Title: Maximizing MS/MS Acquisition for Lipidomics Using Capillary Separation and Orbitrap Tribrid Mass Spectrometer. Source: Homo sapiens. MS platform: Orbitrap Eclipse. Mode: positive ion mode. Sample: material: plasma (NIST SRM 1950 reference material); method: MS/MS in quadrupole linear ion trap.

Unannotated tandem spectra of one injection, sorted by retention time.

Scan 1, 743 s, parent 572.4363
85.026;30%, 89.068;94%, 97.043;21%, 113.917;21%, 119.143;73%, 123.143;43%,
132.920;79%, 141.082;23%, 158.078;100%, 177.099;45%, 225.104;24%, 283.109;24%,
327.094;17%, 371.053;18%, 372.026;25%, 382.979;54%, 383.356;58%, 415.210;28%,
484.880;19%, 522.809;23%, 537.297;17%, 546.077;17%

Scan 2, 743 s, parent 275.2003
56.984;10%, 69.070;8%, 70.984;6%, 83.040;7%, 84.946;8%, 95.125;19%,
105.029;100%, 109.115;6%, 119.044;6%, 133.011;10%, 149.071;9%, 161.041;8%,
163.099;6%, 172.920;11%, 174.989;14%, 176.979;8%, 197.092;57%, 201.057;10%,
217.228;7%, 229.211;8%, 247.150;9%, 257.159;21%

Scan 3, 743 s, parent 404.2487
91.047;15%, 98.989;54%, 100.076;22%, 101.131;22%, 118.999;32%, 148.983;29%,
167.040;19%, 221.102;27%, 223.068;53%, 225.086;67%, 226.137;45%, 227.000;83%,
239.089;36%, 241.079;55%, 295.029;16%, 297.099;100%, 299.331;17%, 300.975;39%,
315.141;27%, 331.191;86%, 387.084;34%, 387.468;23%

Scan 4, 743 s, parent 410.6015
56.007;49%, 57.937;37%, 72.038;31%, 80.941;61%, 100.032;100%, 122.978;51%,
133.044;59%, 138.089;39%, 156.088;55%, 194.781;30%, 195.192;31%, 199.157;44%,
202.071;60%, 216.093;39%, 284.693;81%, 310.344;53%, 357.160;83%, 374.275;29%,
375.182;41%, 376.169;34%, 393.242;28%, 398.922;35%

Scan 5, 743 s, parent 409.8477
83.962;27%, 102.032;25%, 122.988;36%, 124.054;29%, 182.013;27%, 197.083;24%,
216.035;32%, 228.977;56%, 229.984;99%, 250.146;37%, 270.967;100%, 272.035;67%,
335.273;27%, 336.772;35%, 342.214;42%, 350.245;25%, 364.187;24%, 365.149;45%,
368.040;26%, 378.105;25%, 382.170;25%, 384.882;39%

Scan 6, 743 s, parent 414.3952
75.996;3%, 80.949;2%, 85.049;4%, 95.080;2%, 119.058;100%, 120.025;42%,
123.126;5%, 133.013;10%, 134.087;5%, 135.082;3%, 149.133;2%, 177.188;2%,
189.096;4%, 203.154;4%, 229.221;2%, 243.102;3%, 297.322;2%, 321.358;4%,
339.119;4%

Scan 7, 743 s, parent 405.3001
71.039;66%, 98.971;31%, 99.987;30%, 105.119;30%, 148.991;100%, 202.960;25%,
223.034;44%, 225.076;30%, 225.939;39%, 227.192;54%, 228.038;43%, 239.111;26%,
240.973;37%, 241.933;33%, 285.100;34%, 298.107;35%, 299.845;37%, 330.988;44%,
332.255;64%, 345.041;34%, 387.318;44%, 388.155;24%

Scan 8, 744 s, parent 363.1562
57.051;39%, 57.995;11%, 81.013;41%, 84.035;29%, 85.076;10%, 123.050;99%,
124.054;12%, 143.021;61%, 145.068;23%, 148.953;89%, 158.978;12%, 184.070;30%,
193.215;25%, 202.126;100%, 203.099;10%, 216.125;39%, 245.185;14%, 250.035;12%,
284.762;28%, 285.139;17%, 324.140;14%, 334.742;18%

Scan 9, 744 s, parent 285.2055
55.010;37%, 56.970;42%, 67.037;91%, 69.076;25%, 70.986;25%, 81.005;46%,
85.042;100%, 88.028;31%, 89.001;29%, 95.094;43%, 99.016;73%, 113.033;39%,
119.090;26%, 123.148;23%, 142.073;60%, 142.994;50%, 143.961;45%, 144.984;23%,
159.953;58%, 216.026;35%, 243.113;32%, 268.911;52%

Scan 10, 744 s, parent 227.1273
54.934;100%, 55.997;45%, 59.973;15%, 67.033;17%, 68.943;15%, 71.020;16%,
72.998;13%, 81.091;27%, 83.034;56%, 84.080;29%, 84.899;7%, 93.098;8%,
95.075;70%, 97.061;18%, 99.041;6%, 108.957;37%, 141.893;6%, 144.937;7%,
169.973;8%, 186.142;6%, 199.944;8%, 210.051;11%

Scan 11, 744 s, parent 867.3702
133.066;3%, 141.080;2%, 210.895;3%, 285.179;6%, 302.897;3%, 331.214;2%,
405.100;3%, 437.250;42%, 438.209;23%, 438.674;4%, 439.033;10%, 439.361;12%,
439.858;3%, 452.704;4%, 453.185;51%, 454.231;56%, 454.744;6%, 455.192;100%,
455.773;4%, 462.763;3%, 615.374;4%, 806.458;3%

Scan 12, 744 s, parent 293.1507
57.053;18%, 83.091;2%, 87.980;2%, 100.984;5%, 122.968;7%, 123.986;5%,
148.944;3%, 157.060;5%, 161.061;32%, 164.022;2%, 165.044;13%, 171.113;27%,
175.083;9%, 179.069;6%, 193.098;2%, 203.026;24%, 221.157;100%, 236.139;4%,
238.150;8%, 276.297;3%, 277.261;3%

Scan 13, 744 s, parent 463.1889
72.969;13%, 90.986;11%, 119.068;24%, 120.082;9%, 121.106;2%, 123.167;2%,
132.991;2%, 135.114;3%, 136.081;2%, 149.029;11%, 167.001;11%, 223.117;3%,
225.032;4%, 227.088;2%, 341.041;16%, 343.122;3%, 358.184;2%, 359.086;100%,
429.150;30%, 444.313;3%, 445.105;6%

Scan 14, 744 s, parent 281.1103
55.023;7%, 56.955;21%, 61.026;18%, 69.035;41%, 71.051;3%, 73.010;4%,
81.094;7%, 83.098;16%, 85.062;17%, 87.081;3%, 91.073;12%, 99.043;4%,
107.072;69%, 111.111;12%, 129.046;7%, 133.145;3%, 135.114;100%, 147.079;4%

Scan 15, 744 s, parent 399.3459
56.962;7%, 70.936;6%, 85.063;6%, 102.031;3%, 111.040;4%, 119.077;100%,
120.038;59%, 121.086;3%, 123.132;5%, 129.004;4%, 135.121;7%, 146.982;4%,
199.015;4%, 200.131;3%, 212.888;3%, 214.131;4%, 214.945;3%, 248.925;3%,
251.144;3%, 259.051;3%, 347.311;5%, 365.105;3%

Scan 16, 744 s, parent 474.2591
60.017;36%, 61.040;6%, 81.112;2%, 91.039;3%, 118.838;4%, 119.142;100%,
120.009;33%, 123.079;2%, 133.036;8%, 135.055;14%, 136.030;4%, 172.035;2%,
416.267;3%, 439.335;2%, 458.270;4%

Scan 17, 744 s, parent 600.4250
101.003;5%, 108.969;5%, 119.087;100%, 121.076;4%, 133.057;10%, 133.980;5%,
134.999;17%, 177.159;6%, 184.053;5%, 216.127;6%, 217.254;6%, 225.177;5%,
281.140;5%, 299.041;6%, 301.220;5%, 303.203;7%, 385.005;5%, 415.392;6%,
438.343;21%, 500.469;7%, 511.197;5%, 582.176;6%

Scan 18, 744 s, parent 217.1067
77.049;16%, 95.052;100%, 105.058;16%, 141.006;31%

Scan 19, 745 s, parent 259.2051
56.989;57%, 98.971;45%, 101.090;35%, 110.996;80%, 120.952;33%, 123.049;35%,
129.087;57%, 133.010;100%, 149.095;34%, 157.147;34%, 158.900;56%, 161.005;39%,
167.037;42%, 175.064;50%, 177.115;37%, 189.110;53%, 201.024;52%, 213.107;44%,
214.977;36%, 217.143;62%, 231.132;40%, 241.238;70%

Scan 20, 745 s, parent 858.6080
119.123;15%, 284.839;31%, 346.987;26%, 380.196;23%, 389.780;17%, 415.364;19%,
437.100;42%, 456.997;18%, 458.926;22%, 467.512;16%, 539.147;15%, 553.044;100%,
553.381;81%, 567.823;29%, 591.108;50%, 591.444;62%, 605.463;18%, 654.446;21%,
677.720;22%, 725.150;25%, 725.459;34%, 782.485;24%

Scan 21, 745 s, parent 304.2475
54.952;3%, 57.036;4%, 58.022;33%, 67.923;2%, 70.967;5%, 81.043;3%,
83.069;4%, 85.094;3%, 91.085;97%, 96.961;3%, 99.012;9%, 113.062;9%,
140.918;3%, 189.029;2%, 192.067;2%, 199.068;4%, 202.074;4%, 212.265;100%,
212.946;5%, 215.061;4%, 262.058;3%, 286.045;5%

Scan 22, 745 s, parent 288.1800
56.988;14%, 71.001;10%, 72.995;17%, 73.978;8%, 84.995;7%, 88.054;6%,
90.947;17%, 95.087;6%, 99.025;8%, 102.062;45%, 105.064;8%, 112.108;7%,
116.081;100%, 119.089;39%, 120.018;6%, 123.009;8%, 172.005;6%, 210.221;6%,
215.034;11%, 242.141;7%, 253.220;6%, 270.020;9%

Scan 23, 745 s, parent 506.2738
73.994;22%, 88.054;12%, 89.999;29%, 92.110;21%, 99.053;12%, 102.000;11%,
119.061;90%, 175.017;9%, 178.159;13%, 188.887;12%, 216.151;10%, 222.812;11%,
275.207;12%, 280.986;13%, 299.826;10%, 301.276;17%, 392.105;15%, 415.203;10%,
438.184;100%, 446.120;16%, 459.805;10%, 471.434;11%

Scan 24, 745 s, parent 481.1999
121.045;3%, 150.872;3%, 212.985;2%, 225.021;3%, 329.151;8%, 347.132;18%,
407.209;3%, 435.288;3%, 439.282;3%, 463.232;100%, 464.060;3%, 481.194;87%

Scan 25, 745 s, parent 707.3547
293.033;2%, 294.069;2%, 432.371;3%, 437.227;100%, 438.147;95%, 574.282;2%,
618.303;3%, 637.470;4%, 690.310;4%

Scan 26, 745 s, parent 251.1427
54.945;6%, 57.000;27%, 58.985;100%, 69.073;6%, 81.105;6%, 94.984;16%,
99.066;26%, 105.104;6%, 107.008;8%, 109.082;5%, 119.926;6%, 123.139;6%,
133.008;14%, 135.125;6%, 148.916;34%, 153.069;8%, 177.047;5%, 191.190;8%,
208.174;6%, 209.188;14%, 233.087;14%, 236.136;6%

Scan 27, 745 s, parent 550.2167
148.965;30%, 166.867;31%, 221.009;61%, 222.260;55%, 223.162;60%, 224.168;52%,
224.946;59%, 225.926;31%, 227.071;27%, 238.980;82%, 240.141;89%, 240.983;100%,
242.047;54%, 294.985;25%, 297.051;40%, 297.995;50%, 299.029;27%, 299.955;36%,
300.985;51%, 302.066;61%, 371.104;32%, 371.900;26%

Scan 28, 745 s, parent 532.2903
74.038;3%, 117.042;5%, 119.139;100%, 123.039;5%, 128.951;4%, 133.105;3%,
135.147;5%, 202.015;2%, 284.712;3%, 285.234;4%, 459.283;2%, 514.549;2%,
515.346;4%

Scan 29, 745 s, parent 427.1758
56.943;9%, 71.070;14%, 81.056;3%, 97.070;4%, 121.156;13%, 133.049;3%,
139.088;28%, 149.079;3%, 167.012;3%, 185.108;23%, 203.121;100%

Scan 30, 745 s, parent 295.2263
57.017;15%, 59.064;7%, 68.890;5%, 73.003;24%, 74.031;9%, 81.007;4%,
85.014;8%, 87.006;10%, 91.076;25%, 92.068;12%, 97.009;12%, 98.015;5%,
107.041;5%, 127.079;5%, 133.039;84%, 134.002;100%, 152.138;5%, 222.085;5%,
224.750;15%, 225.097;30%, 226.042;98%, 228.092;15%

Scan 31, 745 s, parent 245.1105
54.933;31%, 73.006;15%, 81.072;13%, 82.975;25%, 83.983;26%, 95.090;19%,
99.007;38%, 119.086;12%, 133.029;25%, 145.064;44%, 157.089;15%, 161.003;36%,
162.982;48%, 171.060;27%, 175.075;17%, 185.120;19%, 188.978;100%, 199.139;20%,
204.024;43%, 217.007;30%, 222.023;14%, 227.073;18%

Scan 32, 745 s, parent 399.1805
56.962;6%, 71.072;3%, 83.103;3%, 85.106;2%, 101.131;3%, 111.065;4%,
119.072;100%, 120.052;11%, 121.073;3%, 123.112;3%, 128.981;3%, 133.039;3%,
135.066;4%, 143.041;3%, 198.996;8%, 202.034;3%, 213.014;6%, 299.259;2%

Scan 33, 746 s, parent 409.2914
55.953;48%, 80.993;45%, 100.011;56%, 115.085;31%, 122.948;31%, 132.925;53%,
139.993;35%, 142.077;57%, 143.113;68%, 151.013;49%, 156.085;100%, 195.149;84%,
201.963;43%, 228.983;95%, 229.902;49%, 350.000;35%, 357.014;68%, 357.354;95%,
384.721;60%, 385.150;39%, 391.985;40%, 392.391;36%

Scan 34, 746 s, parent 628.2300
101.102;54%, 119.123;16%, 167.125;19%, 214.224;28%, 222.935;33%, 225.022;26%,
225.879;24%, 226.986;33%, 228.069;25%, 228.964;26%, 240.046;29%, 241.132;35%,
297.227;19%, 301.313;19%, 315.173;16%, 370.164;27%, 372.073;16%, 438.143;22%,
528.340;26%, 555.135;71%, 611.118;100%, 611.588;29%

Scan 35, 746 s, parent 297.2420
56.953;4%, 57.967;2%, 69.002;5%, 69.981;3%, 81.014;6%, 83.015;4%,
84.016;3%, 94.974;3%, 99.104;3%, 107.083;3%, 111.069;4%, 123.033;4%,
127.116;3%, 133.035;70%, 134.097;100%, 152.088;3%, 226.125;3%, 226.809;3%,
227.144;3%, 227.911;8%, 280.216;5%, 283.904;4%

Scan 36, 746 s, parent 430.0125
98.922;3%, 119.031;100%, 133.035;9%, 134.097;3%, 135.060;10%, 216.069;11%,
279.085;3%, 358.952;2%, 359.980;7%, 413.126;3%

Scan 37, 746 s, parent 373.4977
71.043;29%, 83.027;22%, 84.940;29%, 94.920;21%, 101.074;53%, 108.923;28%,
111.032;72%, 112.063;36%, 123.091;53%, 129.043;90%, 129.995;30%, 148.950;25%,
158.896;23%, 174.949;40%, 202.009;23%, 261.208;21%, 277.178;21%, 284.686;24%,
303.179;21%, 317.112;100%, 337.320;23%, 355.179;75%

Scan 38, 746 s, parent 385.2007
72.932;4%, 91.048;4%, 99.078;5%, 119.022;100%, 148.974;6%, 167.028;4%,
221.091;11%, 225.015;27%, 227.024;4%, 239.035;11%, 295.032;4%, 299.077;5%

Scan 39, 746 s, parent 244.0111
54.898;63%, 57.029;8%, 73.009;25%, 81.022;4%, 83.008;100%, 84.973;11%,
86.991;5%, 102.988;6%, 112.003;12%, 119.087;5%, 123.025;5%, 124.102;6%,
129.856;5%, 132.147;5%, 141.008;5%, 157.910;7%, 159.947;32%, 162.035;5%,
187.964;6%, 212.184;5%, 216.029;16%, 225.951;5%

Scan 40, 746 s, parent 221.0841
56.977;5%, 73.013;13%, 74.992;6%, 83.011;4%, 91.083;13%, 93.040;9%,
95.008;5%, 105.006;6%, 107.094;4%, 117.129;4%, 121.027;6%, 123.059;4%,
145.012;6%, 147.094;3%, 148.972;100%, 163.113;3%, 165.106;3%, 177.016;6%,
181.112;3%, 205.024;8%, 208.124;6%, 208.955;7%

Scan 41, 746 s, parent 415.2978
119.066;95%, 129.120;9%, 135.098;100%, 147.046;4%, 151.041;4%

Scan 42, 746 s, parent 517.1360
85.084;7%, 86.026;2%, 100.087;2%, 102.128;100%, 103.082;26%, 119.119;24%,
123.111;3%, 135.085;4%, 202.182;4%, 216.022;2%, 221.151;3%, 225.036;6%,
238.974;6%, 284.689;3%, 416.133;3%, 469.030;2%, 471.130;5%

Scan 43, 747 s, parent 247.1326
56.990;11%, 68.983;12%, 71.044;10%, 95.071;12%, 105.010;10%, 109.060;9%,
115.037;11%, 121.140;20%, 131.013;12%, 133.139;32%, 135.058;12%, 145.043;12%,
149.070;10%, 158.886;16%, 161.158;11%, 172.973;11%, 189.124;11%, 190.964;10%,
204.945;14%, 219.119;13%, 229.052;23%, 247.134;100%

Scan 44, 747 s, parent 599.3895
102.007;19%, 119.081;12%, 123.101;41%, 133.042;29%, 166.030;14%, 171.109;12%,
184.149;68%, 185.002;34%, 216.185;54%, 298.124;76%, 302.244;13%, 312.174;10%,
335.303;10%, 376.151;11%, 385.215;15%, 385.764;10%, 437.229;100%, 438.247;8%,
499.153;21%, 499.454;10%, 538.937;9%, 581.122;27%

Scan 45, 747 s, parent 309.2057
56.962;24%, 59.041;100%, 70.949;5%, 81.052;10%, 83.016;14%, 85.005;7%,
95.015;8%, 107.141;12%, 109.055;10%, 111.067;9%, 117.067;9%, 123.038;63%,
126.967;6%, 132.952;10%, 135.007;16%, 137.160;8%, 143.080;11%, 145.176;7%,
202.010;8%, 207.138;11%, 212.994;7%, 291.161;9%

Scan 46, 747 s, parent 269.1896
56.980;14%, 69.021;18%, 71.071;7%, 81.053;12%, 83.084;11%, 85.050;7%,
95.040;11%, 97.066;7%, 99.074;100%, 107.141;4%, 109.116;15%, 111.125;5%,
121.045;6%, 123.090;13%, 125.059;5%, 135.087;5%, 137.024;6%, 149.104;6%,
191.163;4%, 209.041;7%, 213.055;6%, 251.028;4%

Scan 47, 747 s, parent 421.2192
56.939;2%, 71.063;3%, 97.038;2%, 99.058;3%, 122.975;3%, 125.080;2%,
148.933;4%, 153.054;2%, 171.103;13%, 172.067;11%, 215.164;2%, 221.109;2%,
259.104;2%, 285.954;2%, 286.954;7%, 287.292;11%, 361.054;5%, 391.156;2%,
393.292;2%, 403.045;6%, 403.489;2%, 421.222;100%

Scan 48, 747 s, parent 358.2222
73.010;100%, 74.038;17%, 74.997;25%, 80.973;26%, 85.027;41%, 91.058;75%,
93.027;19%, 95.098;17%, 99.015;24%, 119.033;17%, 123.061;16%, 133.097;15%,
135.072;21%, 137.108;16%, 143.111;26%, 145.071;19%, 159.042;16%, 160.961;15%,
176.979;18%, 202.021;17%, 285.085;24%, 286.974;88%

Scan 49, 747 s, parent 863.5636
80.976;8%, 135.028;5%, 215.044;3%, 341.044;5%, 368.789;4%, 381.020;8%,
391.104;3%, 437.149;100%, 437.664;5%, 438.171;43%, 439.205;29%, 451.127;22%,
451.658;7%, 465.853;6%, 507.856;4%, 645.315;4%, 653.211;4%, 678.836;4%,
682.975;4%, 703.599;5%, 728.496;4%, 824.462;7%

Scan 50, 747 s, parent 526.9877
81.110;30%, 83.055;26%, 84.100;31%, 102.088;100%, 113.109;38%, 119.011;35%,
123.148;80%, 137.047;24%, 164.868;27%, 184.095;90%, 193.144;25%, 201.035;27%,
202.156;47%, 227.178;25%, 285.048;43%, 334.870;42%, 376.217;55%, 446.113;38%,
467.349;29%, 476.792;37%, 485.216;56%, 509.258;48%

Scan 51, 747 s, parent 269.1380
54.966;47%, 56.931;47%, 58.075;14%, 69.069;22%, 71.098;22%, 91.063;25%,
98.992;100%, 100.087;78%, 105.081;11%, 109.075;25%, 109.957;13%, 119.158;73%,
123.133;14%, 124.094;20%, 138.028;16%, 151.005;10%, 158.098;33%, 200.124;10%,
210.164;16%, 214.191;12%, 227.977;12%, 252.094;24%

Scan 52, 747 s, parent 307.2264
54.989;14%, 56.944;35%, 58.952;84%, 69.022;19%, 81.012;19%, 85.106;16%,
95.043;24%, 97.092;15%, 99.001;19%, 109.013;26%, 111.018;20%, 113.031;14%,
121.007;100%, 123.050;26%, 137.164;17%, 162.943;14%, 177.033;16%, 213.002;64%,
229.140;16%, 247.153;25%, 271.152;15%, 289.190;39%

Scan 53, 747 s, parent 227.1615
54.975;100%, 56.012;45%, 56.987;33%, 59.973;16%, 67.021;24%, 69.017;15%,
71.016;12%, 73.007;12%, 81.041;26%, 83.034;56%, 83.989;28%, 88.125;37%,
92.934;9%, 95.096;49%, 97.091;25%, 109.093;38%, 120.986;8%, 133.137;8%,
141.108;9%, 175.163;15%, 200.007;18%, 210.091;13%

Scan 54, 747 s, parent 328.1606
57.048;14%, 72.888;7%, 81.008;11%, 84.038;6%, 85.120;6%, 91.051;6%,
95.103;5%, 99.044;27%, 101.983;7%, 106.989;5%, 111.124;5%, 123.139;21%,
202.043;14%, 221.082;83%, 224.958;40%, 227.002;6%, 228.997;5%, 232.919;6%,
233.963;5%, 239.071;100%, 243.148;6%, 310.157;8%

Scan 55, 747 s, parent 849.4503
81.011;10%, 119.088;100%, 120.070;50%, 121.124;27%, 134.972;20%, 136.009;7%,
239.105;17%, 240.125;9%, 282.227;12%, 284.188;11%, 371.015;11%, 408.137;8%,
415.336;10%, 416.370;22%, 417.125;10%, 418.244;15%, 435.015;10%, 437.270;33%,
650.331;8%, 655.270;7%, 680.537;9%, 789.216;18%

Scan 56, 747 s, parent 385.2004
73.027;10%, 73.973;5%, 90.966;9%, 99.026;6%, 119.148;100%, 120.142;66%,
149.099;8%, 149.974;5%, 167.088;7%, 168.057;6%, 221.076;11%, 222.102;14%,
225.058;27%, 226.082;36%, 226.876;4%, 228.044;9%, 239.040;14%, 239.988;20%,
296.141;9%, 299.142;5%, 300.035;11%, 327.070;4%

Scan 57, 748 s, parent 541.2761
104.102;20%, 119.097;10%, 123.045;17%, 127.139;100%, 183.013;6%, 183.976;24%,
185.076;12%, 202.113;6%, 207.091;5%, 216.130;5%, 225.928;5%, 243.038;5%,
261.089;9%, 300.996;5%, 342.231;5%, 362.297;12%, 407.127;12%, 467.347;6%,
505.280;7%, 506.266;6%, 513.120;7%, 523.992;7%

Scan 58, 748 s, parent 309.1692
57.001;29%, 58.982;100%, 68.888;9%, 81.032;8%, 83.057;8%, 85.009;7%,
95.080;8%, 102.081;7%, 107.087;11%, 109.095;12%, 111.084;11%, 117.084;10%,
123.058;66%, 133.044;12%, 135.051;12%, 137.150;8%, 145.057;10%, 202.181;9%,
207.187;7%, 213.109;13%, 253.130;7%, 291.200;10%

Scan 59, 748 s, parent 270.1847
54.931;27%, 55.926;12%, 57.003;35%, 57.964;9%, 68.911;14%, 70.010;8%,
71.089;20%, 86.073;9%, 91.060;16%, 95.045;13%, 96.118;9%, 99.066;100%,
100.099;38%, 110.112;11%, 119.130;44%, 138.012;10%, 149.080;8%, 150.184;9%,
158.057;13%, 175.086;9%, 210.085;11%, 253.147;9%

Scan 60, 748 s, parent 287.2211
55.045;27%, 56.966;24%, 62.907;23%, 68.981;58%, 84.970;23%, 95.083;26%,
99.114;100%, 125.040;28%, 135.122;30%, 159.027;19%, 161.942;28%, 163.063;21%,
171.070;23%, 175.045;30%, 201.044;30%, 201.990;64%, 209.236;19%, 213.135;27%,
227.133;48%, 229.111;21%, 231.045;18%, 269.213;70%

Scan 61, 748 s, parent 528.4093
59.040;3%, 71.029;2%, 85.103;7%, 89.103;16%, 102.059;4%, 114.077;100%,
117.002;3%, 119.031;36%, 133.098;20%, 135.156;11%, 177.230;9%, 194.027;2%,
202.207;2%, 227.118;2%, 237.032;3%, 327.116;3%, 331.131;14%, 387.214;7%,
413.373;2%, 457.056;2%, 493.228;3%, 511.382;3%

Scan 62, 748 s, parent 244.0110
54.966;25%, 57.003;12%, 81.054;12%, 83.070;30%, 84.117;31%, 95.103;13%,
97.044;12%, 98.989;29%, 107.093;13%, 109.045;13%, 145.048;34%, 147.145;14%,
160.996;37%, 163.027;26%, 171.127;19%, 185.133;11%, 187.077;11%, 188.971;100%,
203.068;11%, 204.065;42%, 217.001;17%, 227.177;19%

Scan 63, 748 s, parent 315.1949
54.968;35%, 56.972;37%, 69.073;25%, 70.964;33%, 81.009;43%, 90.975;72%,
92.034;47%, 93.105;20%, 97.031;27%, 102.097;22%, 111.038;21%, 121.101;50%,
139.058;67%, 149.024;100%, 149.949;26%, 185.084;30%, 187.146;79%, 203.114;79%,
225.102;19%, 226.119;44%, 227.088;23%, 269.099;19%
